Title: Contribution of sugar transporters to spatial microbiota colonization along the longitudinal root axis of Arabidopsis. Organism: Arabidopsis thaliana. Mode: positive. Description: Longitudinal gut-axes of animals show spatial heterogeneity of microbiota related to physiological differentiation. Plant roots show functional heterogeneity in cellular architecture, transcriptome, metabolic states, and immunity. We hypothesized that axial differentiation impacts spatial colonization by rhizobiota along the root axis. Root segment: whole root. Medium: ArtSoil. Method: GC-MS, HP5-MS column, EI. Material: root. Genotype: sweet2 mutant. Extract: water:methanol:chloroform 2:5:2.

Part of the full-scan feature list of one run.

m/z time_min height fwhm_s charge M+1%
246.1 14.29 3.8e4 2 - -
290.1 14.29 3.2e4 2 1 27
231.1 14.29 2.8e4 2 - -
117.0 14.29 2.3e4 3 1 17
89.0 14.29 2.2e4 2 1 13
143.0 14.29 1.9e4 2 1 17
264.1 14.36 1.4e4 2 1 25
129.0 14.44 1.5e4 2 - -
228.1 14.44 2.8e4 2 1 22
173.0 14.50 5.5e4 2 1 16
157.0 14.50 3.9e4 2 1 16
316.1 14.50 3.3e4 2 1 25
129.0 14.50 1.5e4 3 - -
245.1 14.51 1.6e4 2 - -
103.0 14.53 3.3e4 3 1 11
307.1 14.53 3.1e4 2 1 32
205.1 14.58 4.5e4 2 1 21
275.1 14.59 3.0e4 2 1 26
219.1 14.59 2.3e4 2 - -
292.1 14.59 2.2e4 2 1 33
247.1 14.59 2.1e4 2 1 22
305.1 14.59 1.7e4 2 1 34
217.1 14.59 6.7e4 3 1 23
103.0 14.59 2.8e4 3 1 12
157.0 14.59 2.0e4 2 - -
129.0 14.59 1.5e4 2 - -
73.1 14.59 3.3e5 2 1 11
261.1 14.59 5.6e4 2 1 28
133.0 14.59 2.3e4 2 - -
72.1 14.59 1.9e4 2 - -
204.1 14.59 1.7e4 2 - -
117.0 14.59 1.6e4 3 - -
331.1 14.60 4.3e5 2 1 31
188.1 14.60 1.5e5 2 - -
431.2 14.60 1.2e5 1 1 38
446.2 14.60 1.1e5 1 1 39
187.1 14.60 1.1e5 2 - -
243.1 14.60 9.5e4 2 1 25
189.1 14.60 8.4e4 2 - -
100.0 14.60 7.7e4 2 - -
201.1 14.60 5.9e4 2 - -
316.1 14.60 4.8e4 2 - -
171.0 14.60 4.3e4 2 - -
357.1 14.60 4.1e4 2 1 38
146.1 14.60 4.0e4 2 - -
173.0 14.60 3.4e4 2 - -
356.1 14.60 3.2e4 2 - -
330.1 14.60 3.0e4 2 - -
130.0 14.60 2.7e4 2 - -
190.0 14.60 2.3e4 2 - -
258.1 14.60 2.3e4 2 - -
172.1 14.60 2.1e4 2 - -
317.1 14.60 2.1e4 2 - -
174.0 14.60 2.1e4 2 - -
202.1 14.60 1.7e4 2 - -
116.0 14.60 1.6e4 2 - -
101.0 14.60 1.5e4 2 - -
132.0 14.60 1.4e4 2 - -
307.1 14.61 2.5e4 3 1 30
428.2 14.64 2.6e4 2 1 44
518.3 14.64 4.0e4 2 1 47
191.1 14.68 6.5e4 2 1 18
204.1 14.68 1.6e5 3 - -
131.0 14.75 5.0e4 2 - -
163.1 14.75 3.2e4 2 1 18
172.1 14.75 1.4e4 2 - -
319.2 14.75 2.1e6 2 1 31
205.1 14.75 1.4e6 2 1 20
73.1 14.75 9.7e5 2 1 9
147.1 14.75 9.1e5 2 1 16
160.1 14.75 7.1e5 2 1 18
217.1 14.75 5.9e5 2 1 22
103.1 14.75 2.3e5 2 1 10
157.0 14.75 2.2e5 2 1 19
129.0 14.75 2.0e5 2 - -
229.1 14.75 1.9e5 2 1 26
117.0 14.75 1.7e5 2 1 11
189.1 14.75 1.4e5 2 - -
204.1 14.75 1.3e5 2 - -
133.0 14.75 1.3e5 2 1 17
291.1 14.75 8.6e4 2 1 29
307.1 14.75 8.0e4 2 1 29
191.1 14.75 7.8e4 2 1 19
231.1 14.75 7.2e4 2 - -
305.1 14.75 6.7e4 2 - -
277.1 14.75 6.5e4 2 - -
89.0 14.75 5.3e4 2 1 10
274.1 14.75 5.1e4 2 - -
262.1 14.75 4.9e4 2 1 25
130.1 14.75 4.5e4 2 - -
216.1 14.75 4.2e4 2 - -
233.1 14.75 4.2e4 2 - -
201.1 14.75 3.8e4 2 - -
190.1 14.75 3.6e4 2 - -
221.1 14.75 3.4e4 2 1 25
365.2 14.75 3.2e4 2 - -
143.0 14.75 2.8e4 2 - -
234.1 14.75 2.7e4 2 - -
232.1 14.75 2.5e4 2 - -
100.0 14.75 2.5e4 2 - -
374.2 14.75 2.3e4 2 1 34
101.0 14.75 2.3e4 2 - -
244.1 14.75 2.2e4 2 - -
246.1 14.75 2.2e4 2 - -
177.1 14.75 2.1e4 2 1 20
376.2 14.75 2.0e4 2 1 32
269.1 14.75 2.0e4 2 - -
114.0 14.75 1.8e4 2 - -
175.0 14.75 1.7e4 2 1 20
173.1 14.75 1.7e4 2 - -
275.1 14.75 1.6e4 2 - -
343.1 14.75 1.6e4 2 - -
102.1 14.75 1.6e4 2 - -
210.1 14.75 1.6e4 2 1 19
145.0 14.75 1.4e4 2 - -
364.2 14.75 6.7e4 2 - -
306.2 14.75 2.9e4 2 - -
300.1 14.75 2.4e4 2 1 26
278.1 14.75 2.3e4 2 - -
203.1 14.75 2.0e4 2 - -
186.1 14.75 1.6e4 2 - -
142.0 14.75 1.4e4 2 - -
174.1 14.80 2.2e4 2 - -
317.2 14.80 1.4e4 2 - -
319.2 14.91 3.3e5 2 1 30
205.1 14.91 2.5e5 2 1 19
73.1 14.91 2.3e5 2 1 9
160.1 14.91 1.0e5 2 1 20
217.1 14.91 9.5e4 2 - -
103.0 14.91 7.5e4 2 1 10
157.1 14.91 4.1e4 2 1 17
129.0 14.91 3.8e4 2 - -
133.0 14.91 3.5e4 2 - -
229.1 14.91 3.3e4 2 - -
117.0 14.91 3.1e4 2 1 17
204.1 14.91 2.7e4 2 - -
189.0 14.91 2.6e4 2 - -
233.1 14.91 1.6e4 2 - -
89.0 14.91 1.6e4 2 1 14
307.1 14.91 1.5e4 2 1 33
218.1 14.95 4.1e4 2 - -
374.1 15.07 8.4e4 2 1 32
332.1 15.09 3.2e4 2 - -
281.0 15.13 2.2e4 2 1 29
217.1 15.17 1.8e4 3 1 24
191.1 15.33 1.3e5 2 1 18
73.1 15.33 1.0e5 2 1 10
217.1 15.33 7.4e4 2 1 26
129.1 15.33 1.6e4 2 - -
189.0 15.33 1.6e4 2 - -
103.0 15.33 1.5e4 2 1 13
204.1 15.34 2.6e5 2 1 21
293.2 15.44 4.5e4 2 1 27
117.0 15.53 1.5e4 4 - -
286.2 15.54 1.9e4 2 1 28
73.1 15.55 1.1e5 3 - -
292.1 15.55 8.9e4 2 1 29
217.1 15.55 6.7e4 2 1 24
319.2 15.55 5.8e4 2 1 33
205.1 15.55 5.2e4 2 1 21
333.1 15.55 3.5e4 2 1 35
103.0 15.55 2.4e4 2 1 11
307.1 15.55 1.5e4 2 1 29
305.1 15.55 4.4e4 2 1 30
189.1 15.55 1.7e4 2 - -
277.1 15.55 1.4e4 2 - -
117.0 15.63 4.4e5 2 1 10
73.1 15.63 2.8e5 2 1 11
132.0 15.63 2.5e5 2 - -
75.0 15.63 2.0e5 2 1 9
129.0 15.63 1.8e5 2 1 15
145.1 15.63 1.5e5 2 1 14
131.0 15.63 8.1e4 2 - -
328.3 15.63 5.8e4 2 1 28
201.1 15.63 5.3e4 2 1 18
133.0 15.63 5.0e4 2 - -
69.1 15.63 3.7e4 2 - -
269.2 15.63 3.1e4 2 1 25
116.0 15.63 2.4e4 2 - -
83.1 15.63 2.1e4 2 - -
97.1 15.63 2.1e4 2 - -
187.1 15.63 1.9e4 2 - -
185.1 15.63 1.9e4 2 1 18
95.1 15.63 1.9e4 2 - -
159.1 15.63 1.8e4 2 1 17
98.1 15.63 1.7e4 2 - -
143.0 15.63 1.7e4 2 - -
81.1 15.63 1.7e4 2 - -
134.0 15.63 1.6e4 2 - -
313.2 15.63 5.9e5 2 1 26
285.2 15.63 3.6e4 2 1 23
243.1 15.63 2.0e4 2 1 24
361.2 15.64 1.5e4 2 1 33
189.1 15.94 3.8e4 2 1 19
259.1 15.94 7.0e4 2 1 23
100.0 15.94 2.0e4 3 - -
258.1 16.00 1.7e5 2 1 23
159.1 16.00 6.1e4 2 1 15
243.1 16.00 4.7e4 2 1 22
218.1 16.05 4.2e4 6 - -
322.1 16.09 2.4e4 5 1 32
307.1 16.09 1.6e4 5 - -
319.2 16.09 3.2e4 5 1 31
117.0 16.09 1.6e4 5 - -
205.1 16.10 4.9e4 5 - -
207.0 16.10 2.1e4 6 1 21
103.1 16.10 3.7e4 5 - -
219.1 16.10 1.8e4 5 - -
133.0 16.10 1.6e4 7 - -
217.1 16.10 1.6e5 5 - -
73.1 16.10 1.6e5 5 1 9
129.0 16.10 2.8e4 3 - -
189.0 16.10 1.6e4 4 - -
361.2 16.10 1.2e5 2 1 32
191.1 16.10 2.3e4 3 1 16
271.1 16.10 2.2e4 2 1 24
204.1 16.11 7.9e4 3 - -
169.0 16.11 2.4e4 2 1 15
243.1 16.11 2.1e4 2 1 24
204.1 16.23 4.8e4 3 - -
103.0 16.24 1.7e4 2 1 14
305.1 16.24 1.9e5 2 1 30
217.1 16.24 1.9e5 2 1 20
73.1 16.24 1.2e5 2 1 10
318.1 16.24 1.0e5 2 - -
191.1 16.24 9.2e4 2 1 19
265.1 16.24 4.6e4 2 1 24
319.1 16.24 4.5e4 2 - -
129.0 16.24 2.2e4 2 - -
320.1 16.24 2.0e4 2 1 34
133.0 16.24 2.0e4 2 - -
432.2 16.24 2.0e4 2 - -
367.2 16.24 1.7e4 2 1 37
433.2 16.24 1.6e4 2 - -
221.1 16.25 2.2e4 3 1 24
281.0 16.26 1.8e4 2 1 29
355.1 16.26 3.3e4 2 1 38
232.1 16.27 2.1e4 2 1 25
319.2 16.44 2.9e4 2 1 30
205.1 16.44 1.6e4 2 1 19
314.3 16.91 3.0e4 2 1 28
333.1 16.97 4.2e4 2 1 32
217.1 16.97 1.4e4 2 1 26
341.3 17.05 6.8e5 2 1 27
117.0 17.05 5.1e5 2 1 10
132.0 17.05 3.0e5 2 - -
73.1 17.05 2.7e5 2 1 10
75.0 17.05 2.1e5 2 1 7
129.0 17.05 2.1e5 2 1 14
145.1 17.05 2.0e5 2 1 15
356.3 17.05 9.1e4 2 1 28
131.0 17.05 7.8e4 2 - -
201.1 17.05 7.1e4 2 - -
133.0 17.05 6.4e4 2 - -
69.0 17.05 4.4e4 2 - -
313.2 17.05 4.3e4 2 1 29
297.3 17.05 4.0e4 2 1 25
83.1 17.05 2.9e4 2 - -
185.1 17.05 2.6e4 2 1 16
97.1 17.05 2.5e4 2 - -
116.1 17.05 2.5e4 2 - -
257.2 17.05 2.5e4 2 1 24
187.1 17.05 2.4e4 2 - -
95.1 17.05 2.3e4 2 - -
159.1 17.05 2.2e4 2 1 18
98.1 17.05 2.1e4 2 - -
143.0 17.05 1.9e4 2 - -
81.1 17.05 1.9e4 2 - -
134.0 17.05 1.8e4 2 - -
71.1 17.05 1.6e4 2 - -
111.1 17.05 1.6e4 2 - -
171.1 17.05 1.6e4 2 1 18
67.0 17.05 1.4e4 2 - -
202.1 17.08 2.4e4 3 - -
299.1 17.09 4.4e4 2 1 25
227.0 17.09 3.5e4 2 1 20
315.1 17.09 2.6e4 2 1 27
211.0 17.09 2.4e4 2 1 15
243.1 17.09 2.2e4 3 - -
191.0 17.09 1.5e4 2 1 21
242.1 17.12 5.2e4 2 - -
156.1 17.12 3.3e4 2 1 18
325.1 17.12 2.5e4 2 1 33
183.1 17.12 2.4e4 2 1 22
128.1 17.12 2.2e4 2 - -
414.2 17.12 1.7e5 1 1 36
103.0 17.19 2.2e4 2 1 11
333.1 17.20 4.4e4 2 - -
334.1 17.20 1.8e4 2 - -
221.1 17.29 1.7e4 2 1 25
281.0 17.29 1.5e4 2 1 31
429.1 17.29 2.4e4 2 1 42
355.1 17.29 2.3e4 2 1 35
218.1 17.38 2.3e4 2 1 26
315.1 17.83 1.4e4 2 1 28
73.1 17.91 5.3e4 3 - -
299.1 17.91 4.1e4 2 1 25
217.1 17.91 1.6e4 2 - -
387.1 17.92 3.2e4 2 1 31
247.1 17.92 1.5e4 2 1 21
281.0 18.24 2.1e4 2 - -
221.1 18.24 2.1e4 2 1 25
429.1 18.24 1.9e4 2 1 46
355.1 18.24 2.0e4 2 1 36
217.1 18.25 1.4e4 3 - -
318.1 18.56 1.8e4 2 1 30
204.1 19.01 6.6e4 2 1 24
217.1 19.04 2.1e4 3 1 26
361.2 19.11 1.8e4 1 1 33
221.1 19.13 2.6e4 2 1 25
281.0 19.13 2.5e4 2 1 30
355.1 19.13 3.5e4 2 1 34
429.1 19.13 1.6e4 2 1 45
91.0 19.24 1.4e4 2 1 9
129.0 19.32 1.9e4 2 - -
206.1 19.32 1.5e4 2 - -
91.0 19.32 2.1e4 2 1 11
186.1 19.51 3.4e4 2 1 17
73.1 19.96 5.7e5 2 1 9
157.0 19.96 4.3e4 2 1 15
361.2 19.96 2.7e6 2 1 33
217.1 19.96 8.2e5 2 1 24
437.2 19.96 4.3e5 2 1 40
147.1 19.96 4.1e5 2 1 16
271.1 19.96 3.3e5 2 1 24
169.1 19.96 2.6e5 2 1 15
103.1 19.96 1.9e5 2 1 10
243.1 19.96 1.8e5 2 1 24
451.3 19.96 1.8e5 2 1 41
129.0 19.96 1.7e5 2 1 15
319.2 19.96 1.6e5 2 - -
191.1 19.96 1.3e5 2 1 18
204.1 19.96 8.1e4 2 - -
331.1 19.96 7.6e4 2 1 36
205.1 19.96 7.0e4 2 - -
230.1 19.96 6.7e4 2 - -
320.2 19.96 6.3e4 2 - -
189.1 19.96 6.3e4 2 1 21
221.1 19.96 6.2e4 2 1 22
229.1 19.96 5.1e4 2 - -
257.1 19.96 5.0e4 2 1 25
133.0 19.96 4.7e4 2 1 15
117.0 19.96 4.5e4 2 1 10
231.1 19.96 4.4e4 2 - -
143.0 19.96 3.3e4 2 1 15
305.1 19.96 3.0e4 2 - -
259.1 19.96 3.0e4 2 1 25
155.0 19.96 2.9e4 2 - -
321.2 19.96 2.7e4 2 1 26
203.1 19.96 2.6e4 2 - -
291.1 19.96 2.5e4 2 - -
345.1 19.96 2.4e4 2 1 36
215.1 19.96 2.4e4 2 - -
206.1 19.96 1.9e4 2 - -
450.2 19.96 1.9e4 2 - -
247.1 19.96 1.7e4 2 1 21
306.1 19.96 1.6e4 2 - -
232.1 19.96 1.6e4 2 - -
241.1 19.96 1.5e4 2 - -
233.1 19.96 1.4e4 2 - -
355.1 19.96 4.8e4 2 1 34
429.1 19.96 3.6e4 2 1 43
281.0 19.96 3.3e4 2 1 26
347.1 19.96 1.9e4 2 1 34
239.2 20.02 1.8e4 2 1 23
239.2 20.11 2.4e4 2 1 19
204.1 20.11 2.2e4 2 - -
185.1 20.58 5.2e4 2 1 12
204.1 20.67 2.1e4 2 1 24
361.2 20.67 1.7e4 2 1 33
221.1 20.74 2.7e4 2 1 24
355.1 20.74 2.6e4 2 1 37
281.0 20.74 2.6e4 2 1 32
429.1 20.74 2.1e4 2 1 42
361.2 20.94 1.4e4 2 1 34
267.2 21.12 2.5e4 1 1 20
267.2 21.19 2.8e4 3 1 21
201.1 21.19 1.7e4 3 1 22
341.3 21.20 1.4e4 2 1 28
204.1 21.40 3.8e4 2 1 24
239.1 21.40 2.0e4 2 1 15
355.1 21.47 2.5e4 2 1 35
221.1 21.47 2.5e4 2 1 24
429.1 21.47 1.7e4 2 - -
204.1 21.61 6.4e4 2 1 21
217.1 21.62 2.7e4 3 - -
191.0 21.62 2.3e4 2 1 20
129.0 21.94 1.9e4 2 1 17
243.1 21.94 1.6e4 2 1 23
73.1 21.95 7.7e4 2 1 10
324.1 21.95 6.2e4 2 1 29
361.2 21.95 5.6e4 2 1 33
217.1 21.95 5.3e4 2 1 26
169.0 21.95 1.9e4 2 1 18
271.1 21.95 1.8e4 2 1 25
103.0 21.95 1.7e4 2 1 14
204.1 21.99 1.4e5 2 1 20
191.0 21.99 3.0e4 2 1 19
355.1 22.15 2.3e4 2 1 36
221.1 22.15 2.2e4 2 1 25
